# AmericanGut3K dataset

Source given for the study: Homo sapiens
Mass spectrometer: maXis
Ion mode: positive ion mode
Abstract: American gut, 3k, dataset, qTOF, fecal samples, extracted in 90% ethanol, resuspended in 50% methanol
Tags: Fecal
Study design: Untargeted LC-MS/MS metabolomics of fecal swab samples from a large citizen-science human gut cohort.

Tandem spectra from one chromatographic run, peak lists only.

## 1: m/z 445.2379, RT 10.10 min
123.0838 (27), 169.0893 (25), 184.0833 (25), 184.8911 (32), 216.9171 (36), 217.9416 (50), 226.9547 (52), 237.1068 (29), 256.9975 (26), 272.9635 (32), 281.1345 (25), 311.2295 (29), 360.9930 (29), 366.9249 (31), 380.9270 (24), 399.2372 (101), 400.2295 (36), 402.9900 (69), 443.2186 (36), 443.2583 (78), 443.3000 (182), 445.2399 (999)

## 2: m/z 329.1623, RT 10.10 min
90.9771 (366), 92.9821 (400), 117.9491 (483), 158.9645 (616), 159.9679 (783), 171.0791 (500), 230.8896 (266), 283.1561 (799), 285.2265 (316), 327.2346 (333), 327.3764 (999)

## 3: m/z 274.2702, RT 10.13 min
107.9632 (839), 156.9486 (919), 232.9754 (839), 257.2107 (999)

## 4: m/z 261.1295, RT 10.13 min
90.9785 (72), 104.9918 (46), 131.0827 (44), 161.0983 (55), 174.1295 (44), 217.0769 (40), 238.8792 (42), 261.1312 (999)

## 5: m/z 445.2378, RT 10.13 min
87.0426 (43), 90.9833 (37), 107.9665 (36), 133.0831 (39), 137.0553 (37), 162.0598 (49), 208.8998 (66), 208.9645 (43), 262.7220 (36), 267.1773 (46), 276.8837 (37), 376.9361 (35), 387.1907 (36), 399.2006 (35), 399.2344 (96), 400.2409 (47), 402.0488 (75), 408.8074 (42), 443.2994 (161), 443.3267 (168), 443.4145 (57), 445.2416 (999)

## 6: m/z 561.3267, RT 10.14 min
82.9439 (55), 138.9769 (42), 158.9615 (44), 169.0811 (49), 216.9122 (64), 255.1617 (48), 299.3036 (79), 310.3106 (191), 322.9753 (62), 334.0999 (46), 401.2113 (46), 430.1397 (53), 448.3297 (64), 495.0085 (48), 515.3192 (109), 516.3129 (85), 557.8682 (60), 558.6354 (65), 559.3148 (129), 559.3829 (999), 559.5212 (387), 561.3239 (921)

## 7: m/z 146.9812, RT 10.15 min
123.9647 (999), 146.9791 (305)

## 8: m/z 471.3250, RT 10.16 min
80.9419 (47), 224.1031 (39), 259.1084 (41), 265.1662 (53), 267.0927 (79), 283.1794 (47), 288.0030 (49), 335.9888 (51), 336.8128 (45), 370.2304 (37), 397.0630 (63), 408.2465 (37), 415.7714 (49), 425.2193 (41), 427.9516 (41), 429.2817 (43), 435.2613 (45), 468.2524 (43), 468.4155 (51), 468.9810 (67), 469.2161 (81), 471.3285 (999)

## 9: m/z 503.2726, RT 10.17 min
104.9924 (53), 105.0709 (46), 217.0652 (69), 270.1464 (59), 272.0041 (44), 274.9883 (41), 320.8594 (39), 338.2396 (50), 341.1927 (43), 354.0530 (52), 379.0056 (73), 397.2587 (43), 401.2392 (57), 423.0925 (41), 424.9687 (44), 432.1743 (50), 433.0056 (80), 437.1958 (107), 457.2758 (68), 485.3419 (41), 501.3344 (199), 503.2760 (999)

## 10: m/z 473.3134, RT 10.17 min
184.8883 (41), 369.2210 (54), 390.9593 (41), 414.9935 (41), 425.2899 (60), 429.0006 (69), 471.0656 (55), 471.3291 (999), 473.3152 (212)

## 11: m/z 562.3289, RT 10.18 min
90.9766 (88), 263.1299 (80), 279.1197 (55), 282.2862 (65), 299.1519 (67), 310.3109 (246), 317.1210 (67), 327.3251 (55), 328.3449 (57), 514.3506 (65), 515.3234 (155), 559.3253 (109), 559.3815 (999), 559.4568 (71), 559.5137 (220), 559.7593 (111), 559.8728 (220), 560.2507 (61), 560.3795 (246), 560.4664 (101), 560.5216 (313), 560.8173 (71)

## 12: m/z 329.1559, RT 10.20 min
80.9478 (98), 90.9780 (115), 137.0536 (71), 158.9623 (147), 191.1760 (87), 245.9897 (71), 253.9035 (63), 255.1159 (68), 257.1808 (65), 258.9666 (93), 261.0763 (49), 266.0426 (46), 283.1491 (49), 283.1730 (63), 286.9902 (46), 310.3173 (85), 327.3785 (139), 329.1577 (999)

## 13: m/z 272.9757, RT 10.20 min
115.0732 (478), 163.0336 (492), 186.0408 (391), 190.1107 (376), 196.9363 (333), 228.9217 (318), 254.2519 (999), 256.2627 (376), 263.8044 (405), 271.1024 (232), 271.1340 (637), 271.2805 (261)

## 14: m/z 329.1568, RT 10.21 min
89.0582 (73), 90.9731 (110), 113.0756 (75), 158.9637 (185), 159.0224 (53), 162.9089 (70), 162.9922 (138), 177.0497 (58), 263.1568 (75), 269.2049 (55), 283.1512 (228), 327.1824 (63), 327.3949 (83), 329.1560 (999)

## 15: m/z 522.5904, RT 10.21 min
101.0579 (45), 145.0836 (50), 165.0077 (41), 190.9078 (62), 216.9225 (30), 226.9503 (50), 290.8250 (30), 339.1869 (32), 345.2054 (30), 376.2634 (39), 377.1626 (39), 388.9832 (30), 405.1980 (39), 417.2413 (29), 437.1945 (36), 454.9880 (30), 477.8894 (32), 480.9506 (30), 484.9528 (39), 507.4281 (73), 520.5605 (41), 522.5959 (999)

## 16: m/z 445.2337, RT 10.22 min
90.9781 (177), 107.9667 (158), 115.9650 (138), 139.0690 (131), 158.9656 (164), 161.1375 (164), 208.8889 (171), 242.9599 (191), 249.1812 (145), 267.1021 (151), 275.1584 (138), 322.8365 (125), 341.1841 (151), 378.9545 (171), 378.9833 (138), 380.8374 (131), 381.2971 (145), 399.2273 (329), 402.9117 (125), 443.0116 (164), 443.2531 (184), 443.3354 (999)

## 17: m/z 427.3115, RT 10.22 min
80.9385 (428), 90.9761 (958), 123.1143 (571), 154.0287 (571), 163.1155 (448), 190.9650 (428), 191.9114 (999), 215.1390 (428), 226.9433 (408), 229.9217 (469), 258.1830 (428), 288.9940 (346), 342.9868 (489), 357.0254 (408), 357.9976 (591), 386.9841 (387), 406.0638 (530), 409.2738 (591), 425.1696 (408), 425.2350 (326), 425.3523 (428)

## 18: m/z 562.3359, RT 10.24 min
89.0582 (109), 158.9610 (63), 198.0197 (65), 221.1423 (63), 226.9497 (130), 271.1565 (57), 277.2210 (63), 281.3122 (76), 282.2840 (210), 310.3103 (244), 326.8772 (59), 395.1328 (61), 508.0476 (63), 515.3229 (162), 516.3246 (80), 559.3152 (92), 559.3806 (999), 559.5237 (383), 559.8654 (158), 560.3844 (513), 560.5258 (353), 562.3328 (608)

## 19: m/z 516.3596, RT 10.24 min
101.0708 (138), 158.9650 (73), 162.9204 (233), 214.9949 (130), 227.9523 (95), 256.2589 (104), 301.2891 (91), 303.1458 (138), 355.2130 (112), 450.9850 (99), 467.3432 (108), 469.3088 (69), 476.9790 (147), 489.2604 (156), 498.3747 (86), 499.3203 (104), 512.1372 (104), 513.3408 (73), 513.3821 (99), 514.5233 (91), 516.3599 (999)

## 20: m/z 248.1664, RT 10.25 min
124.0868 (999), 125.0927 (100), 148.0883 (70), 206.1373 (57)

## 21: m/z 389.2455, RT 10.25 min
115.9658 (57), 160.1018 (53), 172.9046 (42), 322.9707 (55), 341.1956 (138), 343.1931 (53), 350.9823 (70), 387.1172 (51), 387.1975 (999), 389.2494 (447)

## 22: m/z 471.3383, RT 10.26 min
118.9684 (35), 140.0697 (33), 186.0679 (30), 216.9205 (33), 250.9850 (39), 300.9551 (31), 302.0589 (51), 336.9890 (50), 387.1611 (31), 399.8142 (50), 402.9578 (30), 405.2090 (30), 408.2032 (31), 409.0928 (45), 430.9915 (73), 456.2493 (39), 468.2632 (42), 468.4918 (36), 469.2388 (42), 469.3057 (52), 469.3555 (39), 471.3321 (999)

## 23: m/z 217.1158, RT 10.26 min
80.9482 (999), 82.9468 (196), 90.9755 (215), 160.0894 (205), 211.8845 (149)

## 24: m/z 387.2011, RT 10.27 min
123.0783 (53), 162.0469 (55), 198.9635 (41), 216.9186 (88), 219.0591 (31), 225.0448 (35), 232.9376 (32), 252.9644 (28), 302.9590 (35), 311.1418 (44), 311.2281 (31), 337.0057 (32), 341.2003 (104), 371.1837 (34), 376.1184 (61), 385.2581 (467), 385.2944 (180), 387.2001 (999)

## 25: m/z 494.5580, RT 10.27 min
98.9858 (130), 99.0792 (174), 133.9827 (130), 158.9634 (999), 190.9060 (212), 219.1342 (141), 221.1360 (201), 290.8082 (190), 295.8865 (136), 322.9039 (141), 327.8770 (125), 329.1107 (179), 360.1336 (125), 366.9686 (130), 433.3321 (114), 435.2885 (185), 446.9708 (152), 488.3625 (130), 489.7935 (179), 492.2580 (152), 492.3008 (147), 492.5398 (125)

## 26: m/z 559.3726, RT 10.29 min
82.0718 (266), 87.0448 (577), 160.1046 (388), 177.1147 (466), 203.1121 (255), 217.0470 (366), 217.0800 (333), 222.1855 (266), 253.1512 (266), 270.2785 (366), 313.3898 (355), 328.8468 (289), 349.0022 (366), 373.9700 (399), 457.2784 (643), 492.9657 (255), 499.0125 (399), 500.2311 (355), 513.0204 (411), 515.3219 (999), 556.2977 (466), 556.3744 (344)

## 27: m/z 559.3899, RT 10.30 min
87.0442 (117), 90.9743 (68), 135.0020 (55), 139.0626 (62), 190.9796 (66), 206.1420 (55), 222.9759 (77), 226.9442 (91), 271.1746 (58), 322.9927 (71), 359.2213 (79), 504.3000 (73), 513.3273 (46), 515.3182 (122), 516.3129 (131), 519.0082 (47), 556.2686 (58), 556.2983 (47), 556.4821 (66), 556.5510 (49), 557.3528 (57), 559.3828 (999)

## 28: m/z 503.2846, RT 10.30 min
203.1729 (33), 216.9285 (42), 218.9225 (33), 264.0842 (51), 291.2303 (38), 326.8730 (33), 333.0470 (42), 343.1742 (48), 399.2328 (36), 411.2713 (70), 415.2219 (38), 433.2429 (35), 437.1665 (52), 445.1989 (57), 457.2785 (138), 461.0465 (42), 479.2266 (38), 500.2667 (44), 501.2083 (36), 501.3203 (47), 501.3725 (36), 503.2843 (999)

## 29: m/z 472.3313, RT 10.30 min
82.9465 (307), 87.0438 (173), 93.9324 (134), 107.9678 (205), 133.0818 (109), 135.0019 (141), 171.1382 (141), 199.0532 (109), 236.9942 (154), 271.1202 (173), 327.1555 (128), 386.2515 (160), 404.9773 (179), 405.1866 (141), 428.2435 (122), 434.8242 (141), 456.2452 (141), 469.7697 (122), 470.2923 (218), 472.3375 (999)

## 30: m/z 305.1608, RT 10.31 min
113.0628 (75), 125.9791 (59), 132.9884 (64), 179.0694 (70), 189.0450 (46), 247.1278 (80), 262.9908 (48), 280.0920 (64), 303.0923 (80), 303.1383 (220), 303.2787 (43), 303.3053 (139), 305.1572 (999)

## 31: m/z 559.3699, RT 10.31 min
87.0427 (318), 213.9833 (296), 226.9545 (373), 270.9734 (274), 286.9911 (450), 300.9548 (384), 301.2130 (461), 322.9876 (384), 356.0695 (264), 391.0496 (285), 391.8669 (285), 393.2875 (373), 394.9511 (296), 458.2735 (264), 488.8843 (285), 513.3799 (329), 515.3240 (999), 533.1429 (285), 556.2766 (307), 556.3635 (724), 556.4017 (659), 557.4295 (340)

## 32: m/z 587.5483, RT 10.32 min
90.9659 (49), 99.0842 (68), 107.9664 (55), 205.1004 (44), 222.9812 (46), 241.2283 (64), 244.9696 (51), 269.0033 (46), 304.9743 (46), 351.0601 (62), 352.0689 (44), 360.9825 (68), 402.8423 (53), 403.2280 (57), 533.3248 (44), 543.3040 (49), 566.3816 (77), 584.4302 (44), 584.5787 (73), 584.8913 (46), 585.0553 (66), 587.5525 (999)

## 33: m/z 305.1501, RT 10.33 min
118.9714 (520), 260.1373 (395), 261.0784 (999), 264.9712 (603), 276.9842 (541), 277.9863 (333), 303.1036 (375)

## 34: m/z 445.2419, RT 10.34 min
140.0445 (37), 162.1099 (36), 176.0689 (46), 190.9025 (34), 227.0753 (31), 276.9502 (36), 279.9807 (68), 285.1261 (37), 309.1595 (53), 310.8426 (33), 311.1853 (31), 341.1945 (56), 353.1772 (86), 367.2101 (34), 378.9950 (30), 386.1139 (37), 387.1991 (36), 399.2328 (139), 400.2310 (90), 401.0010 (37), 443.3023 (243), 445.2399 (999)

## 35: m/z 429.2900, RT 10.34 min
90.9666 (54), 90.9775 (87), 107.0165 (70), 119.0817 (48), 158.9650 (44), 165.0919 (60), 226.9501 (157), 247.1244 (52), 251.0119 (62), 269.1707 (46), 316.9773 (52), 335.1068 (68), 362.9322 (103), 427.0212 (54), 427.1684 (50), 427.2080 (44), 427.2529 (66), 427.3033 (999)

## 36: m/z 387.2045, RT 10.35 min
97.0729 (35), 176.0657 (21), 192.8844 (17), 192.9893 (18), 216.9304 (42), 217.0828 (35), 250.1035 (29), 254.1879 (23), 259.9243 (17), 283.2582 (17), 325.3653 (23), 341.1888 (108), 371.2285 (29), 385.2188 (86), 385.2585 (275), 385.2923 (77), 387.1992 (999)

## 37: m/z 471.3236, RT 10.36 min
82.9468 (512), 115.0752 (682), 186.9574 (536), 233.0826 (585), 243.0815 (706), 265.1010 (706), 305.0127 (926), 336.9529 (706), 402.9481 (561), 403.0501 (585), 405.7909 (463), 406.1369 (414), 419.3296 (414), 424.3445 (633), 429.0019 (633), 433.0024 (414), 445.2215 (609), 468.1977 (438), 468.4278 (829), 468.5344 (999), 468.9879 (414), 469.1188 (463)

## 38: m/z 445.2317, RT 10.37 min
86.0976 (265), 148.9836 (147), 196.1419 (119), 216.9291 (286), 220.9624 (175), 222.9781 (293), 233.1759 (133), 247.0152 (126), 266.0944 (161), 276.9489 (182), 277.9162 (195), 285.1324 (244), 317.9234 (223), 319.1850 (161), 330.9573 (133), 353.2271 (265), 399.2430 (147), 422.9692 (126), 442.9880 (140), 443.2979 (999), 443.3378 (761), 443.3946 (154)

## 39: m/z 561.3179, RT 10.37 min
83.0864 (59), 87.0405 (89), 101.0952 (54), 106.9649 (47), 226.9627 (56), 242.2773 (57), 282.2875 (87), 303.1438 (47), 310.3126 (52), 311.3136 (57), 358.9473 (50), 457.2751 (61), 467.3965 (47), 515.3235 (270), 516.3268 (77), 518.9818 (49), 529.7661 (57), 558.2863 (50), 558.8470 (57), 559.2116 (124), 559.3835 (999), 559.5181 (630)

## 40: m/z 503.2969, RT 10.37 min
87.0420 (441), 90.9776 (514), 165.0387 (411), 180.1167 (323), 234.1975 (441), 252.1246 (573), 254.8750 (367), 278.9074 (338), 296.9951 (308), 369.0078 (617), 399.2451 (382), 411.3083 (323), 436.9933 (500), 437.1857 (367), 447.4422 (470), 452.2865 (294), 457.2811 (999), 458.2826 (382), 500.9271 (323), 501.3104 (676), 501.3510 (308), 501.3715 (441)

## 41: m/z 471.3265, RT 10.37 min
135.0037 (50), 158.9618 (59), 189.0504 (62), 236.9950 (55), 259.0532 (55), 284.1780 (69), 285.8217 (47), 320.8623 (52), 324.0550 (50), 340.8467 (50), 343.1200 (67), 353.9969 (40), 357.9772 (82), 401.1497 (52), 402.2666 (57), 405.9498 (47), 427.2606 (47), 428.9940 (74), 468.9959 (89), 469.2586 (69), 469.3305 (117), 471.3282 (999)

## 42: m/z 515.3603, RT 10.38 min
90.9771 (49), 181.8791 (49), 184.8906 (53), 248.8574 (47), 259.0711 (74), 272.9699 (56), 283.2570 (72), 293.2998 (55), 296.2349 (60), 344.9625 (56), 348.9642 (45), 431.1908 (47), 439.8484 (45), 469.3558 (55), 470.3000 (56), 477.2728 (56), 512.3860 (53), 512.4951 (60), 512.8162 (49), 513.2627 (66), 513.3429 (74), 515.3536 (999)

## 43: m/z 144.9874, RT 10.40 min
121.9653 (999), 131.9608 (107)

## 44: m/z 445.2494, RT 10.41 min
80.9447 (142), 176.0738 (296), 208.0439 (154), 219.0666 (197), 219.1262 (154), 225.0461 (123), 275.1142 (117), 302.9999 (136), 341.1965 (185), 342.1973 (142), 361.2599 (216), 375.0107 (185), 376.0272 (123), 376.9391 (154), 393.0128 (111), 399.2333 (253), 400.2380 (438), 414.3439 (111), 430.0382 (160), 442.9784 (210), 443.0921 (130), 443.2940 (999)

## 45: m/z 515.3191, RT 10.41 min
81.0688 (324), 82.9447 (324), 141.0928 (402), 256.2589 (415), 277.0635 (519), 283.2583 (298), 287.0005 (298), 293.2326 (311), 328.2083 (480), 330.9577 (363), 331.1970 (363), 436.9817 (428), 438.0412 (363), 447.0420 (389), 451.0010 (363), 468.3619 (324), 469.3189 (324), 473.2751 (402), 499.3706 (337), 512.3676 (376), 512.4985 (999), 513.4829 (402)

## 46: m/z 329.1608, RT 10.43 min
90.9760 (244), 157.1193 (119), 165.1065 (100), 173.0206 (116), 225.1068 (68), 283.1604 (54), 286.9957 (81), 309.0016 (57), 313.2523 (46), 327.2127 (73), 327.2563 (57), 329.1566 (999)

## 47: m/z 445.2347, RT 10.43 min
90.9767 (170), 98.0709 (207), 107.0845 (222), 225.1112 (244), 279.0849 (222), 317.1697 (185), 341.1955 (141), 379.2211 (155), 381.3043 (289), 399.2341 (940), 400.2258 (252), 400.4048 (207), 400.6651 (215), 402.0190 (155), 419.2307 (170), 441.8540 (252), 442.3247 (141), 443.2502 (133), 443.2957 (999), 443.3347 (799)

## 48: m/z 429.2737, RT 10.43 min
90.9747 (69), 132.9859 (60), 158.9619 (216), 190.9044 (51), 225.0683 (51), 226.9505 (193), 231.9813 (58), 241.0513 (83), 355.1861 (53), 357.2624 (48), 369.1995 (62), 373.0161 (41), 385.1523 (41), 427.3028 (999)

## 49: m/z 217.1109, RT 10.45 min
80.9474 (999), 82.9450 (144), 90.9760 (174), 148.9351 (129), 191.0772 (242)

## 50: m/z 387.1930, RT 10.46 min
90.9762 (250), 107.8698 (264), 197.0757 (186), 216.9172 (114), 339.3439 (150), 341.1890 (592), 348.9212 (128), 385.2585 (999)

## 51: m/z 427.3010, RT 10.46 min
90.9762 (121), 91.0639 (32), 99.0820 (29), 115.9627 (25), 133.9777 (37), 158.9599 (23), 181.0827 (28), 219.1346 (30), 225.0318 (23), 233.0995 (25), 289.9235 (34), 312.9747 (27), 335.8164 (27), 364.9633 (21), 366.1714 (22), 382.3289 (22), 387.0000 (39), 425.0000 (22), 425.1502 (26), 425.2946 (34), 425.3632 (22), 427.3013 (999)

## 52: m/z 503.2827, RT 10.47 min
89.0451 (42), 95.0879 (35), 107.9696 (52), 109.1044 (46), 222.9753 (58), 299.1552 (41), 311.9694 (47), 351.1394 (36), 354.1404 (66), 385.1680 (44), 437.1904 (74), 437.2091 (90), 451.3430 (74), 457.2722 (150), 458.2841 (65), 460.9717 (47), 483.1322 (47), 500.4179 (39), 501.2860 (38), 501.3439 (148), 501.4017 (65), 503.2826 (999)

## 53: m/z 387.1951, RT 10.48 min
80.9449 (96), 90.9747 (39), 175.0343 (27), 184.8877 (47), 216.9172 (28), 227.0210 (59), 251.1633 (39), 304.9712 (39), 311.1151 (40), 317.0896 (29), 322.1748 (31), 339.3452 (25), 341.2000 (136), 343.2010 (37), 371.2379 (35), 385.2605 (226), 387.1973 (999)

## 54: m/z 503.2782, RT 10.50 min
101.0724 (68), 152.0789 (60), 163.0008 (62), 176.0742 (118), 177.1623 (48), 223.1737 (66), 227.0862 (54), 285.0091 (41), 304.6799 (50), 318.9784 (58), 335.0361 (70), 372.9680 (41), 399.2377 (39), 413.3036 (77), 437.1744 (56), 447.0197 (95), 452.4001 (62), 457.2793 (68), 464.9936 (74), 501.3003 (41), 501.3490 (83), 503.2807 (999)

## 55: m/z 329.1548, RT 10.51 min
80.9488 (44), 81.0669 (66), 90.9754 (172), 144.9971 (69), 161.0251 (42), 207.0869 (39), 213.0224 (42), 259.0822 (46), 263.8908 (33), 269.1111 (48), 283.0170 (48), 283.1536 (89), 286.9815 (54), 311.2775 (44), 327.2390 (37), 327.3814 (58), 329.1580 (999)
